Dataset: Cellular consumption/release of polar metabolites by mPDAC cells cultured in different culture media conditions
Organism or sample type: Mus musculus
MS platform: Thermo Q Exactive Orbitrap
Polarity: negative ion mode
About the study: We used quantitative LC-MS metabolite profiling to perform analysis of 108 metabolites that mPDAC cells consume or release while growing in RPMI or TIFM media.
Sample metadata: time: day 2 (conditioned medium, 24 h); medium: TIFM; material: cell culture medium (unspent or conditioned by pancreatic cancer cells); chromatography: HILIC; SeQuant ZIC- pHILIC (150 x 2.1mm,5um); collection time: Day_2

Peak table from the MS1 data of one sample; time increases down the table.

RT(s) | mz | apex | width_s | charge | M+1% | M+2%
744 | 94.984 | 5.3e4 | 15 | - | - | -
744 | 288.012 | 2.7e4 | 12 | - | - | -
744 | 367.454 | 2.1e4 | 8 | - | - | -
745 | 315.105 | 1.1e5 | 17 | - | - | -
745 | 245.954 | 7.5e4 | 12 | - | - | -
745 | 156.938 | 6.6e4 | 13 | - | - | -
745 | 324.929 | 5.0e4 | 15 | - | - | -
745 | 655.116 | 4.4e4 | 16 | 1 | 35 | -
745 | 334.961 | 4.1e4 | 6 | - | - | -
745 | 341.943 | 4.0e4 | 12 | - | - | -
745 | 272.073 | 3.3e4 | 27 | - | - | -
745 | 255.094 | 3.2e4 | 12 | - | - | -
745 | 677.099 | 2.4e4 | 18 | - | - | -
745 | 74.025 | 2.4e4 | 34 | - | - | -
746 | 631.219 | 2.4e5 | 12 | - | - | -
746 | 272.885 | 1.0e5 | 59 | - | - | -
746 | 353.152 | 8.1e4 | 13 | - | - | -
746 | 184.063 | 3.3e4 | 53 | - | - | -
746 | 731.110 | 2.6e4 | 11 | - | - | -
746 | 633.215 | 2.5e4 | 11 | - | - | -
746 | 196.905 | 2.5e4 | 22 | - | - | -
746 | 107.935 | 2.3e4 | 46 | - | - | -
746 | 157.052 | 2.3e4 | 42 | - | - | -
746 | 299.112 | 2.1e4 | 10 | - | - | -
748 | 243.049 | 4.6e4 | 15 | - | - | -
748 | 306.069 | 3.8e4 | 12 | - | - | -
748 | 253.079 | 2.5e4 | 12 | - | - | -
748 | 123.990 | 2.1e4 | 28 | - | - | -
748 | 314.604 | 2.1e4 | 7 | - | - | -
749 | 633.134 | 9.9e4 | 15 | 1 | 30 | -
749 | 285.124 | 6.9e4 | 13 | - | - | -
749 | 158.011 | 5.3e4 | 27 | - | - | -
749 | 94.993 | 4.9e4 | 7 | - | - | -
749 | 630.215 | 3.0e4 | 15 | - | - | -
749 | 423.967 | 3.0e4 | 8 | - | - | -
749 | 553.752 | 2.3e4 | 10 | - | - | -
750 | 227.080 | 1.9e5 | 12 | - | - | -
750 | 653.200 | 3.0e4 | 13 | - | - | -
750 | 290.959 | 2.7e4 | 11 | - | - | -
750 | 287.956 | 2.4e4 | 11 | - | - | -
751 | 88.989 | 2.5e5 | 13 | - | - | -
751 | 76.971 | 1.9e5 | 22 | - | - | -
751 | 370.872 | 7.5e4 | 30 | - | - | -
751 | 90.995 | 6.2e4 | 12 | - | - | -
751 | 188.941 | 5.3e4 | 35 | - | - | -
751 | 312.902 | 3.9e4 | 15 | - | - | -
751 | 298.916 | 3.8e4 | 45 | - | - | -
751 | 366.930 | 3.5e4 | 8 | - | - | -
751 | 94.973 | 2.4e4 | 41 | - | - | -
751 | 194.942 | 2.2e4 | 34 | - | - | -
753 | 235.956 | 1.6e5 | 33 | - | - | -
753 | 270.105 | 1.5e5 | 11 | - | - | -
753 | 116.929 | 1.1e5 | 46 | - | - | -
753 | 411.093 | 8.1e4 | 35 | - | - | -
753 | 311.904 | 6.6e4 | 30 | - | - | -
753 | 340.934 | 5.6e4 | 8 | - | - | -
753 | 264.962 | 4.7e4 | 12 | - | - | -
753 | 313.934 | 4.4e4 | 30 | - | - | -
753 | 256.993 | 3.8e4 | 21 | - | - | -
753 | 228.934 | 3.5e4 | 28 | - | - | -
753 | 127.012 | 2.9e4 | 11 | - | - | -
753 | 334.983 | 2.1e4 | 10 | - | - | -
754 | 174.956 | 2.1e5 | 34 | - | - | -
754 | 262.955 | 1.3e5 | 13 | - | - | -
754 | 352.113 | 1.2e5 | 11 | - | - | -
754 | 292.894 | 1.0e5 | 8 | - | - | -
754 | 288.952 | 7.1e4 | 13 | - | - | -
754 | 255.086 | 6.5e4 | 8 | - | - | -
754 | 492.189 | 5.3e4 | 7 | - | - | -
754 | 456.087 | 2.7e4 | 11 | - | - | -
754 | 94.990 | 2.5e4 | 27 | - | - | -
754 | 155.948 | 2.4e4 | 16 | - | - | -
754 | 328.928 | 2.4e4 | 36 | - | - | -
754 | 293.894 | 2.3e4 | 23 | 2 | 55 | -
755 | 154.949 | 1.9e5 | 35 | - | - | -
755 | 200.988 | 1.0e5 | 15 | - | - | -
755 | 406.906 | 9.0e4 | 17 | 1 | 29 | -
755 | 216.983 | 7.6e4 | 13 | - | - | -
755 | 247.059 | 5.7e4 | 7 | - | - | -
755 | 210.974 | 5.6e4 | 13 | - | - | -
755 | 189.042 | 4.8e4 | 18 | - | - | -
755 | 484.884 | 4.1e4 | 30 | - | - | -
755 | 80.966 | 3.7e4 | 19 | - | - | -
755 | 156.945 | 2.4e4 | 32 | - | - | -
756 | 111.010 | 2.3e5 | 5 | - | - | -
756 | 348.905 | 1.1e5 | 7 | - | - | -
756 | 184.970 | 3.1e4 | 55 | - | - | -
756 | 134.974 | 2.1e4 | 35 | - | - | -
757 | 271.927 | 7.1e4 | 6 | - | - | -
757 | 272.924 | 5.7e4 | 7 | - | - | -
759 | 252.917 | 7.1e4 | 11 | - | - | -
759 | 242.963 | 3.3e4 | 12 | - | - | -
759 | 130.052 | 2.3e4 | 7 | - | - | -
760 | 174.939 | 1.3e5 | 8 | - | - | -
760 | 88.005 | 3.6e4 | 10 | - | - | -
760 | 442.966 | 3.6e4 | 4 | - | - | -
760 | 104.005 | 3.0e4 | 21 | - | - | -
760 | 256.238 | 2.4e4 | 7 | - | - | -
761 | 120.973 | 4.2e4 | 6 | - | - | -
762 | 216.911 | 1.6e5 | 11 | - | - | -
762 | 159.482 | 8.5e4 | 10 | - | - | -
762 | 98.957 | 7.3e4 | 13 | - | - | -
762 | 378.994 | 6.8e4 | 13 | - | - | -
762 | 131.036 | 5.2e4 | 6 | - | - | -
762 | 158.936 | 5.0e4 | 12 | - | - | -
762 | 250.853 | 3.6e4 | 8 | - | - | -
762 | 218.946 | 2.7e4 | 7 | - | - | -
762 | 85.196 | 2.5e4 | 6 | - | - | -
762 | 115.976 | 2.3e4 | 5 | - | - | -
763 | 89.025 | 2.2e5 | 185 | - | - | -
763 | 138.972 | 2.2e5 | 13 | - | - | -
763 | 118.943 | 9.6e4 | 13 | - | - | -
763 | 523.377 | 6.3e4 | 19 | - | - | -
763 | 105.937 | 5.7e4 | 7 | - | - | -
763 | 334.954 | 5.4e4 | 7 | - | - | -
763 | 451.952 | 5.0e4 | 6 | - | - | -
765 | 196.925 | 1.2e5 | 7 | - | - | -
765 | 134.037 | 1.2e5 | 14 | - | - | -
765 | 301.016 | 1.0e5 | 18 | - | - | -
765 | 216.021 | 6.1e4 | 13 | - | - | -
765 | 449.955 | 4.9e4 | 10 | - | - | -
765 | 384.525 | 4.1e4 | 14 | - | - | -
765 | 123.869 | 4.1e4 | 10 | - | - | -
765 | 320.559 | 3.7e4 | 12 | - | - | -
765 | 159.477 | 3.5e4 | 12 | - | - | -
765 | 96.133 | 3.3e4 | 7 | - | - | -
765 | 125.902 | 3.0e4 | 20 | - | - | -
766 | 391.036 | 8.6e4 | 6 | - | - | -
766 | 159.542 | 6.7e4 | 13 | - | - | -
766 | 662.394 | 5.5e4 | 16 | - | - | -
766 | 188.418 | 5.2e4 | 8 | - | - | -
766 | 753.657 | 4.6e4 | 29 | - | - | -
766 | 152.924 | 4.5e4 | 17 | - | - | -
766 | 94.773 | 4.3e4 | 17 | - | - | -
766 | 469.739 | 4.2e4 | 11 | - | - | -
766 | 227.529 | 4.0e4 | 10 | - | - | -
766 | 143.036 | 3.7e4 | 59 | - | - | -
766 | 107.594 | 3.6e4 | 22 | - | - | -
766 | 165.602 | 3.3e4 | 23 | - | - | -
766 | 80.141 | 3.2e4 | 20 | - | - | -
767 | 450.952 | 2.0e5 | 13 | - | - | -
767 | 231.001 | 1.4e5 | 14 | - | - | -
767 | 310.971 | 8.0e4 | 14 | - | - | -
767 | 159.425 | 5.5e4 | 12 | - | - | -
767 | 271.320 | 5.4e4 | 16 | - | - | -
767 | 192.244 | 4.9e4 | 8 | - | - | -
767 | 301.904 | 4.8e4 | 20 | - | - | -
767 | 221.007 | 4.8e4 | 20 | - | - | -
767 | 184.704 | 4.6e4 | 16 | - | - | -
767 | 256.744 | 4.6e4 | 18 | - | - | -
767 | 436.949 | 4.2e4 | 13 | - | - | -
767 | 109.795 | 4.2e4 | 6 | - | - | -
767 | 99.419 | 4.1e4 | 20 | - | - | -
767 | 541.276 | 3.8e4 | 7 | - | - | -
767 | 87.592 | 3.6e4 | 8 | - | - | -
767 | 74.844 | 3.5e4 | 17 | - | - | -
767 | 82.637 | 3.5e4 | 22 | - | - | -
767 | 117.436 | 3.4e4 | 22 | - | - | -
767 | 113.227 | 3.3e4 | 17 | - | - | -
767 | 119.946 | 3.1e4 | 25 | - | - | -
767 | 98.940 | 2.8e4 | 18 | - | - | -
768 | 213.003 | 2.1e5 | 14 | - | - | -
768 | 383.050 | 1.7e5 | 11 | - | - | -
768 | 217.018 | 1.6e5 | 14 | - | - | -
768 | 159.483 | 1.3e5 | 12 | - | - | -
768 | 116.026 | 1.2e5 | 19 | - | - | -
768 | 199.046 | 9.9e4 | 13 | - | - | -
768 | 297.000 | 8.5e4 | 19 | - | - | -
768 | 250.988 | 7.4e4 | 17 | - | - | -
768 | 168.752 | 5.4e4 | 19 | - | - | -
768 | 92.471 | 4.7e4 | 18 | - | - | -
768 | 294.399 | 4.6e4 | 14 | - | - | -
768 | 197.527 | 4.5e4 | 19 | - | - | -
768 | 93.007 | 4.4e4 | 10 | - | - | -
768 | 146.693 | 4.1e4 | 23 | - | - | -
768 | 128.692 | 3.9e4 | 24 | - | - | -
768 | 310.981 | 3.8e4 | 18 | - | - | -
768 | 411.496 | 3.8e4 | 19 | - | - | -
768 | 104.414 | 3.7e4 | 17 | - | - | -
768 | 108.138 | 3.5e4 | 12 | - | - | -
768 | 395.754 | 3.5e4 | 22 | - | - | -
768 | 130.846 | 3.5e4 | 14 | - | - | -
768 | 74.239 | 3.4e4 | 10 | - | - | -
768 | 121.884 | 3.0e4 | 16 | - | - | -
768 | 90.447 | 3.0e4 | 11 | - | - | -
768 | 89.206 | 2.9e4 | 25 | - | - | -
768 | 75.477 | 2.7e4 | 17 | - | - | -
768 | 81.197 | 2.7e4 | 23 | - | - | -
768 | 88.765 | 2.3e4 | 11 | - | - | -
769 | 94.994 | 9.5e4 | 20 | - | - | -
769 | 405.032 | 6.7e4 | 10 | - | - | -
769 | 115.979 | 4.7e4 | 16 | - | - | -
769 | 115.974 | 4.6e4 | 14 | - | - | -
769 | 98.815 | 4.5e4 | 17 | - | - | -
769 | 144.137 | 4.2e4 | 14 | - | - | -
769 | 119.312 | 4.1e4 | 18 | - | - | -
769 | 74.216 | 3.8e4 | 11 | - | - | -
769 | 136.086 | 3.8e4 | 18 | - | - | -
769 | 138.028 | 3.7e4 | 13 | - | - | -
769 | 115.603 | 3.7e4 | 18 | - | - | -
